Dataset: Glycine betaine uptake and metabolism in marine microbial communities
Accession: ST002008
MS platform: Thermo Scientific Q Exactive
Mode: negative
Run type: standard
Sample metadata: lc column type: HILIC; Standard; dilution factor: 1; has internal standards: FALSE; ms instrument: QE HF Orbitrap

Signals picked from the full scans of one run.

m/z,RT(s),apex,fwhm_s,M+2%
178.0537,143,1.5e6,6,-
131.0703,145,1.0e6,6,-
94.9794,146,2.2e6,4,-
61.0166,146,1.0e6,6,-
116.9274,147,2.3e6,6,-
106.0399,150,1.3e7,5,-
132.0557,150,1.4e6,5,-
145.0511,150,9.5e5,5,-
60.9832,153,1.3e6,15,-
94.9794,154,2.5e6,9,-
116.9274,154,2.4e6,6,-
61.9955,155,7.8e6,4,-
60.9878,155,6.4e6,45,-
60.9668,157,1.4e6,9,-
101.0596,159,4.6e6,5,-
94.9794,159,2.6e6,7,-
237.1243,159,9.4e5,6,-
121.0284,160,1.6e7,4,-
91.0209,160,1.6e7,5,4
209.0451,160,4.6e6,4,-
451.3293,160,2.0e6,4,-
514.3244,160,1.6e6,4,-
74.9895,160,1.3e6,5,-
60.9918,161,6.3e8,34,-
225.1606,161,1.7e7,4,-
357.0618,161,2.1e6,4,-
178.0264,161,1.6e6,4,-
213.0117,161,1.4e6,3,-
106.0399,164,5.5e6,4,-
60.9830,164,1.2e6,13,-
132.0557,164,1.0e6,4,-
61.0009,166,1.1e6,10,-
61.0165,169,1.0e6,27,-
337.9063,170,1.1e6,50,-
116.9274,171,2.8e6,23,-
60.0079,171,2.4e6,95,-
61.9871,173,2.6e6,20,-
60.9829,173,1.2e6,7,-
106.0399,175,6.8e6,5,-
107.0352,175,1.8e6,5,-
109.0396,175,1.2e6,8,-
61.0004,177,1.3e6,41,-
60.9668,179,1.5e6,6,-
60.9831,179,1.4e6,7,-
116.9275,181,2.6e6,52,-
60.9829,182,1.2e6,7,-
166.0536,185,1.2e6,466,-
60.9831,191,1.2e6,6,-
62.9961,193,7.1e6,81,-
60.9667,193,1.2e6,12,-
61.9952,194,9.8e6,81,-
60.9831,196,1.3e6,5,-
61.9871,197,2.3e6,11,-
60.9830,201,1.4e6,7,-
60.9957,202,5.5e6,14,-
107.0351,203,1.0e6,4,-
106.0399,205,1.3e7,4,-
94.9794,205,2.7e6,43,-
132.0557,205,1.8e6,4,-
120.0556,205,1.2e6,4,-
91.0290,205,1.1e6,6,-
60.9667,206,1.4e6,9,-
60.9831,208,1.3e6,7,-
61.0165,211,1.5e6,13,-
61.9871,214,2.2e6,12,-
60.9832,214,1.3e6,14,-
60.9918,217,6.5e8,48,-
106.0399,217,1.1e7,4,-
109.0396,217,1.9e6,4,-
107.0352,217,1.8e6,4,-
132.0558,217,1.1e6,4,-
91.0290,217,1.0e6,4,-
82.0398,217,9.9e5,4,-
94.9794,220,2.8e6,15,-
60.0079,221,1.8e6,38,-
249.9767,221,1.1e6,380,-
107.0352,224,2.3e6,6,-
83.0239,224,2.2e6,4,-
109.0396,224,1.6e6,6,-
82.0399,224,1.2e6,4,-
91.0290,224,1.1e6,6,-
106.0399,225,1.0e7,6,-
132.0557,225,1.0e6,6,-
61.9871,226,2.2e6,5,-
126.9040,230,1.4e6,13,-
94.9794,233,2.8e6,19,-
61.0165,233,1.0e6,6,-
60.9668,234,1.7e6,5,-
61.9870,235,1.8e7,6,-
106.0399,236,9.9e6,4,-
83.0239,236,2.9e6,4,-
107.0352,236,2.3e6,4,-
109.0396,236,1.5e6,4,-
82.0399,236,1.3e6,4,-
91.0290,236,1.2e6,4,-
132.0557,236,1.2e6,4,-
61.9871,239,2.0e7,13,-
209.9487,239,1.5e6,10,15
60.9830,239,1.5e6,22,-
60.9879,241,6.3e6,45,-
61.0172,241,9.8e5,5,-
94.9794,243,2.6e6,8,-
146.9650,243,9.8e5,23,-
60.9832,248,1.4e6,15,-
60.9667,248,9.8e5,8,-
106.0399,253,7.3e6,10,-
107.0352,253,1.4e6,10,-
61.0011,253,9.4e5,4,-
60.9831,258,1.1e6,8,-
60.9957,259,5.5e6,19,-
83.0239,259,2.5e6,10,-
109.0396,259,1.3e6,10,-
61.0012,264,1.2e6,4,-
60.9830,265,1.3e6,7,-
60.9833,266,1.2e6,18,-
61.0169,266,1.0e6,7,-
106.0399,268,8.3e6,6,-
107.0352,268,1.9e6,6,-
132.0557,268,1.3e6,6,-
91.0290,268,1.0e6,6,-
83.0239,270,2.3e6,4,-
109.0396,270,1.4e6,6,-
60.9958,274,6.0e6,9,-
61.0014,274,1.1e6,15,-
60.9829,287,1.4e6,7,-
60.9668,289,1.5e6,23,-
60.9828,290,1.3e6,6,-
61.0165,290,1.0e6,4,-
94.9795,291,4.7e6,229,-
61.0009,292,1.2e6,9,-
106.0399,296,8.3e6,5,-
83.0239,296,2.0e6,6,-
109.0396,296,1.4e6,5,-
82.0398,296,9.8e5,6,-
93.0002,297,1.4e6,18,-
60.9830,297,1.3e6,12,-
60.9879,299,6.1e6,60,-
61.0004,300,1.4e6,89,-
106.0399,301,6.2e6,4,-
107.0352,301,1.3e6,6,-
83.0239,305,2.3e6,7,-
109.0396,305,1.3e6,7,-
61.9952,311,1.0e7,271,-
62.9961,313,7.2e6,269,-
60.9831,315,1.2e6,5,-
82.0399,318,1.1e6,7,-
132.0557,320,1.5e6,7,-
60.9667,320,1.3e6,5,-
106.0399,321,1.3e7,7,-
107.0352,321,2.3e6,7,-
109.0396,321,2.0e6,7,-
91.0290,321,1.4e6,7,-
163.0617,321,9.9e5,7,-
65.0133,321,9.8e5,7,-
92.0242,321,9.7e5,7,-
61.0172,321,9.6e5,5,-
60.9826,322,1.1e6,11,-
60.9668,325,1.4e6,5,-
60.9830,332,1.3e6,16,-
61.0004,335,1.2e6,34,-
60.9879,336,5.9e6,34,-
132.0557,336,1.8e6,9,-
130.0400,336,9.9e5,5,-
60.9668,337,1.6e6,6,-
61.0165,337,1.1e6,6,-
60.9958,338,6.0e6,49,-
83.0239,339,2.5e6,6,-
91.0290,339,1.4e6,10,-
65.0133,339,1.4e6,5,-
92.0242,339,9.8e5,8,-
82.0399,340,1.1e6,7,-
106.0399,340,1.2e7,9,-
107.0352,340,2.5e6,10,-
106.0399,344,1.3e7,3,-
109.0396,344,2.0e6,5,-
91.0290,344,1.5e6,3,-
82.0398,344,1.3e6,7,-
145.0510,344,1.1e6,9,-
120.0556,344,9.8e5,8,-
132.0557,345,1.5e6,4,-
60.9833,346,1.2e6,7,-
61.9871,347,2.3e6,12,-
60.0079,353,1.5e6,17,-
60.9831,355,1.2e6,29,-
61.9871,356,2.4e6,23,-
106.0399,366,5.9e6,5,-
107.0352,366,1.5e6,4,-
83.0239,366,1.5e6,7,-
124.9903,367,6.0e6,37,-
61.0003,368,1.2e6,29,-
61.0165,369,1.0e6,6,-
132.0556,371,1.1e6,4,-
109.0396,371,1.1e6,5,-
106.0399,373,1.1e7,5,-
107.0352,373,2.4e6,5,-
120.0556,373,1.1e6,5,-
60.9830,375,1.1e6,10,-
61.9870,376,2.0e6,5,-
60.9879,380,5.3e6,17,-
80.9156,383,1.2e6,4,-
106.0399,385,6.8e6,4,-
107.0352,385,1.5e6,4,-
132.0557,385,1.1e6,4,-
60.9832,388,1.1e6,11,-
106.0399,389,5.4e6,4,-
60.9668,389,1.9e6,6,-
107.0352,389,1.1e6,4,-
61.0165,389,1.0e6,15,-
109.0396,389,9.8e5,4,-
60.9958,399,5.4e6,39,-
60.9830,401,1.3e6,21,-
178.8434,406,1.9e6,47,-
61.0007,406,1.4e6,24,-
78.9177,408,2.7e7,34,-
140.9183,408,2.5e6,42,-
80.9156,409,3.2e7,34,-
60.9879,409,5.8e6,19,-
106.0399,409,4.0e6,4,-
60.9668,410,1.3e6,5,-
60.0079,411,2.2e6,67,-
142.9163,412,2.7e6,42,-
61.0001,413,1.2e6,27,-
60.9879,416,5.7e6,8,-
180.8415,420,2.1e6,50,-
303.6814,422,1.5e6,69,-
61.0005,422,1.3e6,29,-
60.9832,424,1.2e6,14,-
60.9667,427,1.0e6,8,-
60.9918,437,6.5e8,272,-
60.0079,438,2.1e6,22,-
60.9668,441,1.3e6,5,-
60.9943,443,1.9e7,6,-
83.0239,443,1.2e6,5,-
106.0399,444,7.1e6,5,-
107.0352,444,1.7e6,5,-
61.0005,445,1.5e6,27,-
60.9829,449,1.2e6,18,-
61.9871,454,1.9e6,73,-
60.9668,454,1.8e6,4,-
60.9879,457,6.1e6,28,-
60.9830,459,1.3e6,12,-
106.0399,462,4.5e6,5,-
83.0239,462,1.3e6,5,-
107.0352,462,1.1e6,5,-
109.0396,462,9.4e5,4,-
60.9956,465,5.7e6,5,-
60.9669,465,1.1e6,4,-
61.0006,466,1.4e6,31,-
60.0079,469,2.6e6,45,-
96.9686,473,2.0e6,11,-
106.0399,473,1.7e6,10,-
60.9957,474,4.6e6,37,-
169.8332,477,9.7e5,30,-
60.9667,479,1.8e6,8,-
61.0165,479,1.5e6,5,-
136.8906,479,1.0e6,53,-
61.0173,481,1.2e6,4,-
134.8936,482,3.2e6,54,-
155.0011,483,1.8e6,55,-
132.0557,484,9.6e5,7,-
106.0399,487,5.4e6,7,-
83.0239,487,1.3e6,8,-
107.0352,487,1.1e6,7,-
92.9268,489,1.4e6,37,-
94.9239,489,1.1e6,20,-
132.8668,489,1.0e6,89,-
128.8911,493,1.6e6,26,-
94.9239,498,1.0e6,16,-
60.9879,501,3.4e6,24,-
60.9667,505,1.1e6,7,-
60.0079,511,1.1e6,43,-
106.0399,515,2.2e6,10,-
61.9871,517,1.5e6,4,-
92.9268,519,1.4e6,44,-
94.9239,521,9.7e5,15,-
106.0399,523,3.0e6,6,-
61.9871,523,1.5e6,8,-
60.9879,529,2.3e6,22,-
61.9871,529,1.5e6,7,-
61.9871,539,1.6e6,9,-
106.0399,540,2.8e6,6,-
70.9448,545,1.1e6,25,-
72.9419,545,9.8e5,28,-
98.9657,546,3.5e6,63,-
96.9686,550,8.5e6,64,-
167.0125,551,1.4e6,17,-
130.8882,552,3.9e6,7,37
128.8911,552,3.4e6,7,-
154.0171,552,2.3e6,7,-
244.0826,552,1.1e6,11,-
155.9102,553,1.1e6,4,-
157.9074,553,9.6e5,4,-
60.9667,554,1.4e6,9,-
61.0166,554,9.6e5,6,-
170.8325,555,1.1e6,7,-
60.9828,558,1.1e6,12,-
61.0004,564,1.4e6,32,-
60.9879,567,5.7e6,18,-
167.0203,567,1.2e6,10,-
60.0079,568,2.4e6,50,-
135.0289,568,2.1e6,16,-
60.9830,568,1.3e6,16,-
80.9640,571,1.1e6,282,-
106.0399,573,3.0e6,8,-
61.9871,573,2.5e6,25,-
60.9667,574,1.6e6,5,-
60.9833,580,1.4e6,18,-
60.9668,582,1.1e6,8,-
106.0399,582,6.3e6,9,-
107.0352,582,2.3e6,6,-
83.0239,582,1.6e6,12,-
109.0396,582,1.6e6,6,-
115.0026,583,2.9e6,12,-
132.0557,583,1.4e6,4,-
60.9831,583,1.1e6,8,-
61.0004,587,1.4e6,56,-
107.0352,589,2.3e6,5,-
106.0399,590,9.3e6,5,-
83.0239,590,2.7e6,4,-
109.0396,590,2.1e6,5,-
132.0557,590,1.6e6,5,-
145.0510,590,1.5e6,7,-
91.0290,590,1.1e6,5,-
61.0011,590,1.0e6,11,-
92.0242,590,1.0e6,4,-
253.0930,591,1.3e6,11,-
60.9957,593,5.9e6,9,-
60.9831,593,1.3e6,7,-
60.9668,596,1.0e6,14,-
245.0432,597,1.6e6,10,-
106.0399,599,3.9e6,4,-
124.0063,602,5.4e6,16,5
106.0399,605,6.5e6,4,-
107.0352,605,2.0e6,4,-
83.0239,605,1.7e6,4,-
109.0396,605,1.4e6,4,-
60.9829,606,1.3e6,13,-
60.0079,612,2.0e6,65,-
60.9958,614,6.1e6,42,-
60.9831,614,1.2e6,8,-
60.9879,617,5.9e6,5,-
61.0005,620,1.3e6,26,-
61.0172,621,9.3e5,8,-
106.0399,624,8.3e6,4,-
107.0352,624,3.0e6,4,-
83.0239,624,2.2e6,4,-
109.0396,624,2.1e6,4,-
132.0557,624,1.6e6,6,-
145.0510,624,1.4e6,4,-
91.0290,624,1.1e6,6,-
60.9667,626,1.3e6,6,-
253.0930,629,1.4e6,13,-
60.9831,633,1.3e6,9,-
165.0186,637,7.3e6,14,-
121.0284,638,2.6e6,14,-
60.9667,639,1.4e6,5,-
61.0166,640,9.8e5,5,-
61.9871,642,2.5e6,9,-
106.0399,643,4.2e6,6,-
107.0352,643,1.6e6,6,-
109.0396,643,1.3e6,6,-
60.9833,643,1.2e6,22,-
132.0557,643,1.0e6,6,-
94.9794,644,1.3e7,29,-
60.9879,644,6.5e6,37,-
172.9572,644,4.1e6,17,-
154.9465,645,1.6e6,15,-
76.9688,645,1.5e6,26,-
106.0399,646,3.8e6,6,-
61.0005,651,1.3e6,26,-
61.0165,651,1.1e6,8,-
61.9870,652,2.3e6,5,-
267.0723,656,1.2e6,11,-
60.9831,658,1.3e6,41,-
61.9871,660,2.4e6,23,-
60.9826,667,1.1e6,12,-
61.0004,668,1.3e6,36,-
61.0174,669,1.0e6,6,-
60.9667,671,2.1e6,6,-
61.0165,671,1.5e6,6,-
61.0017,671,9.3e5,6,-
106.0399,672,7.8e6,4,-
83.0239,672,2.6e6,4,-
107.0352,672,2.3e6,4,-
109.0396,672,2.0e6,4,-
132.0557,672,1.3e6,4,-
145.0509,672,1.2e6,4,-
91.0290,672,1.2e6,4,-
61.0165,679,1.4e6,5,-
60.9831,690,1.4e6,10,-
61.0166,690,1.0e6,4,-
60.9959,692,6.0e6,10,-
60.9880,695,6.5e6,25,-
61.0005,696,1.4e6,26,-
106.0399,698,4.1e6,5,-
107.0352,698,1.5e6,5,-
61.0003,698,1.3e6,19,-
132.0557,698,9.9e5,5,-
317.0550,699,5.4e6,11,4
61.9871,700,3.0e6,137,-
